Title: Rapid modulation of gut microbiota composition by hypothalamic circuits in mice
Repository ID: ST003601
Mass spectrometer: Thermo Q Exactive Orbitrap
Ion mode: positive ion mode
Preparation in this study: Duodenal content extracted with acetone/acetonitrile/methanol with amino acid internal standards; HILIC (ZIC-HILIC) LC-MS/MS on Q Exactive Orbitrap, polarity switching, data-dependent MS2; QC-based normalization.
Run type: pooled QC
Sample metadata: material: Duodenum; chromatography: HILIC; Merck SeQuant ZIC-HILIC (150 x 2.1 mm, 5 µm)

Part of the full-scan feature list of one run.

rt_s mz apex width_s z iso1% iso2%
879 231.5461 4.9e4 16 - - -
879 190.1074 3.8e4 48 - - -
879 154.0723 3.8e4 61 - - -
879 158.1539 2.8e4 26 - - -
882 389.1208 1.1e6 23 1 10 -
882 297.1318 6.9e5 19 1 10 -
882 222.0290 6.8e5 19 - - -
882 84.0574 6.1e5 250 - - -
882 185.0707 6.0e5 19 - - -
882 67.0418 4.8e5 87 - - -
882 124.9997 4.1e5 19 - - -
882 572.1871 2.6e5 16 - - -
882 469.6632 2.4e5 13 - - -
882 160.0968 2.3e5 61 - - -
882 98.9837 1.7e5 16 - - -
882 394.0985 1.7e5 13 - - -
882 166.0263 1.6e5 16 - - -
882 561.1961 1.5e5 13 - - -
882 474.2668 1.5e5 13 - - -
882 81.0423 1.2e5 90 - - -
882 480.6542 1.2e5 16 - - -
882 485.6321 9.1e4 13 - - -
882 441.1757 8.5e4 13 - - -
882 91.7833 7.7e4 13 - - -
882 405.0941 7.0e4 13 - - -
882 286.5968 6.5e4 16 - - -
882 770.8460 6.0e4 16 - - -
882 183.1129 5.1e4 61 - - -
882 441.3400 4.4e4 45 - - -
882 467.0634 3.8e4 16 - - -
882 150.1278 3.8e4 39 - - -
882 603.6848 3.6e4 13 - - -
882 423.2346 3.4e4 29 - - -
882 211.1078 3.3e4 48 - - -
882 252.1441 3.3e4 77 - - -
882 188.1282 3.3e4 45 - - -
882 202.1805 3.1e4 22 - - -
882 172.1332 2.8e4 109 - - -
885 79.0291 5.7e5 87 - - -
885 428.2862 3.3e5 19 - - -
